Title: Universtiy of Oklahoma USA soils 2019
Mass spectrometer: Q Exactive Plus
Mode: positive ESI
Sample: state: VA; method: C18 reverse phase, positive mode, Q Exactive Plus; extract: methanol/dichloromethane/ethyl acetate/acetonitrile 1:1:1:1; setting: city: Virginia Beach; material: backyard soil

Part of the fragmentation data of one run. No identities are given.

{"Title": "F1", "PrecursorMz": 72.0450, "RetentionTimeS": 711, "productMz": [55.0186, 55.0549, 56.0502, 57.0580, 70.0656, 72.0450], "int": [27, 100, 9, 45, 7, 35]}

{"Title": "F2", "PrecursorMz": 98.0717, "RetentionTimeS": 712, "productMz": [54.0346, 56.0502, 57.0454, 57.0535, 70.0657, 71.0609, 71.0691, 81.0452, 81.0525, 98.0716], "int": [5, 7, 13, 3, 2, 5, 3, 16, 2, 100]}

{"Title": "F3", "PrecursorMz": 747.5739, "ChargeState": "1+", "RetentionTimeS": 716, "productMz": [85.0769, 226.8808, 411.1977, 523.3226, 635.4433, 747.5718], "int": [6, 3, 4, 12, 4, 100]}

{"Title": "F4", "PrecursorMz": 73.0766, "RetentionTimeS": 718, "productMz": [56.0502, 73.0766], "int": [88, 100]}

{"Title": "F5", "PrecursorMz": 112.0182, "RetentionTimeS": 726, "productMz": [79.9970, 88.0047, 89.0023, 98.0076, 100.0142, 101.0116, 112.0181], "int": [4, 7, 100, 53, 4, 5, 18]}

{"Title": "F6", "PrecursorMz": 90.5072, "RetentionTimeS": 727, "productMz": [71.1057, 72.0813], "int": [12, 100]}

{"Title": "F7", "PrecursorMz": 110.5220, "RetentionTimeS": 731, "productMz": [72.9377, 77.9992, 87.0045, 88.0046, 96.0097, 97.0099, 99.0139], "int": [8, 14, 100, 19, 10, 9, 5]}

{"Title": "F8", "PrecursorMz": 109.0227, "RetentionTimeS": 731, "productMz": [70.9424, 74.9982, 77.0016, 86.0068, 95.0120, 98.0138, 109.0224], "int": [5, 6, 13, 100, 10, 11, 6]}

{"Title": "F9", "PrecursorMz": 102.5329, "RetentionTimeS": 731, "productMz": [56.9655, 70.0130, 79.0184, 88.0235], "int": [100, 10, 40, 21]}

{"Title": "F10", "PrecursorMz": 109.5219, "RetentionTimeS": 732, "productMz": [72.9377, 77.9992, 87.0045, 96.0097], "int": [5, 12, 100, 12]}

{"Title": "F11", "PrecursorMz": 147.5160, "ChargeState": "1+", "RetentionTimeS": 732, "productMz": [64.9279, 84.9601, 105.9539, 123.9644, 124.0150, 124.9680], "int": [57, 6, 13, 100, 38, 8]}

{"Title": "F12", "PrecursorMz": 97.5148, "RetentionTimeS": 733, "productMz": [56.9655], "int": [100]}

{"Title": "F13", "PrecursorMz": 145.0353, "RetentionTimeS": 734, "productMz": [62.9297, 103.9558, 121.9662, 122.0193, 145.0351], "int": [45, 13, 100, 42, 7]}

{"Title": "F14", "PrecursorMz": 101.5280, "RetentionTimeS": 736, "productMz": [56.9655, 70.0131, 79.0183, 88.0235], "int": [100, 20, 48, 11]}

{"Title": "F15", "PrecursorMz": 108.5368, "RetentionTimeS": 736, "productMz": [70.9423, 77.0015, 86.0068, 95.0120], "int": [5, 16, 100, 12]}

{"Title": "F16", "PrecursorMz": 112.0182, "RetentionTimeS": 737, "productMz": [56.9655, 70.9424, 77.0134, 79.9968, 88.0046, 89.0023, 98.0075, 112.0180], "int": [10, 4, 11, 5, 5, 100, 55, 9]}

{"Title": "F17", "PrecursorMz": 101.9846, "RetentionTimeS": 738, "productMz": [56.9655, 70.0130, 79.0184, 88.0236], "int": [100, 13, 48, 20]}

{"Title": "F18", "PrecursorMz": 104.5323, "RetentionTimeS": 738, "productMz": [60.9584, 72.0096, 81.0148, 90.0199], "int": [100, 8, 38, 17]}

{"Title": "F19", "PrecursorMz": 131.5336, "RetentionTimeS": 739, "productMz": [78.9976, 80.9931, 86.0969, 97.0079, 99.0036, 122.0193], "int": [5, 5, 9, 12, 50, 100]}

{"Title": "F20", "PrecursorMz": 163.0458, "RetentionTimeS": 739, "productMz": [84.9601, 116.9663, 122.0191, 138.0340, 139.9820, 140.0297, 163.0456], "int": [10, 4, 7, 7, 8, 100, 58]}

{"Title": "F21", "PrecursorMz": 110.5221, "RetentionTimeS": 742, "productMz": [56.9655, 72.9377, 77.9992, 87.0045, 88.0046, 88.0235, 90.9480, 96.0097, 97.0099], "int": [6, 7, 12, 100, 24, 5, 4, 11, 13]}

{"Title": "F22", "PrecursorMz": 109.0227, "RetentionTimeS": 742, "productMz": [56.9655, 67.0548, 70.9423, 74.9981, 77.0016, 86.0068, 95.0120, 98.0138, 109.0225], "int": [7, 4, 4, 7, 14, 100, 12, 14, 6]}

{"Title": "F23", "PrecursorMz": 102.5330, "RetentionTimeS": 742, "productMz": [56.9655, 70.0131, 79.0184, 88.0235], "int": [100, 12, 42, 18]}

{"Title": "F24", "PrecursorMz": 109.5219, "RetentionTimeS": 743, "productMz": [72.9376, 77.9993, 86.0067, 87.0045, 96.0097], "int": [5, 13, 5, 100, 12]}

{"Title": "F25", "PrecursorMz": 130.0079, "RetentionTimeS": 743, "productMz": [60.9872, 78.9975, 84.0449, 88.9530, 97.0079, 102.0133, 106.9634, 120.0237, 130.0079], "int": [4, 18, 8, 37, 100, 4, 7, 35, 5]}

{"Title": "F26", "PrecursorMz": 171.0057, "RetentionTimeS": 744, "productMz": [88.9530, 97.0079, 106.9633, 120.0237, 124.9738, 129.9791, 130.0079, 147.9896, 148.0182], "int": [100, 12, 18, 6, 5, 7, 8, 6, 7]}

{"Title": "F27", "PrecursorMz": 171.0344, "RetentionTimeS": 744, "productMz": [72.0449, 88.9530, 97.0079, 106.9634, 120.0237, 124.9738, 129.9791, 130.0079, 147.9896, 148.0183], "int": [4, 100, 13, 18, 6, 5, 7, 8, 6, 8]}

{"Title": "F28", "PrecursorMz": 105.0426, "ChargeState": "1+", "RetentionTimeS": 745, "productMz": [60.9584, 72.0611, 81.0147, 95.0495, 105.0450], "int": [100, 7, 25, 9, 12]}

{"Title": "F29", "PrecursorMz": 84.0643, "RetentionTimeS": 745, "productMz": [56.0502], "int": [100]}

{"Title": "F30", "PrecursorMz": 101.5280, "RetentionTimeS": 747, "productMz": [56.9655, 70.0131, 79.0183, 88.0235], "int": [100, 19, 51, 13]}

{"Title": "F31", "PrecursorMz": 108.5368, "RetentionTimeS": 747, "productMz": [56.9654, 67.0548, 70.9425, 77.0015, 86.0068, 88.9530, 95.0120], "int": [5, 6, 5, 10, 100, 4, 14]}

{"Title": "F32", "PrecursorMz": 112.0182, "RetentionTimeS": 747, "productMz": [56.9655, 68.0082, 70.9425, 77.0133, 86.0185, 88.0048, 89.0023, 98.0075], "int": [18, 11, 18, 32, 11, 9, 100, 72]}

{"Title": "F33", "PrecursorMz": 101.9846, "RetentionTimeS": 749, "productMz": [56.9655, 70.0131, 79.0184, 88.0235], "int": [100, 14, 51, 24]}

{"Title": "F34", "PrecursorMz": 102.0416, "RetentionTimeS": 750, "productMz": [56.9655, 70.0131, 79.0184, 88.0235], "int": [100, 14, 52, 24]}

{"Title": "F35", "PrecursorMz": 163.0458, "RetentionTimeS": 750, "productMz": [80.9455, 84.9601, 116.9663, 122.0191, 138.0341, 139.9821, 140.0297, 163.0457], "int": [11, 5, 19, 7, 7, 33, 100, 50]}
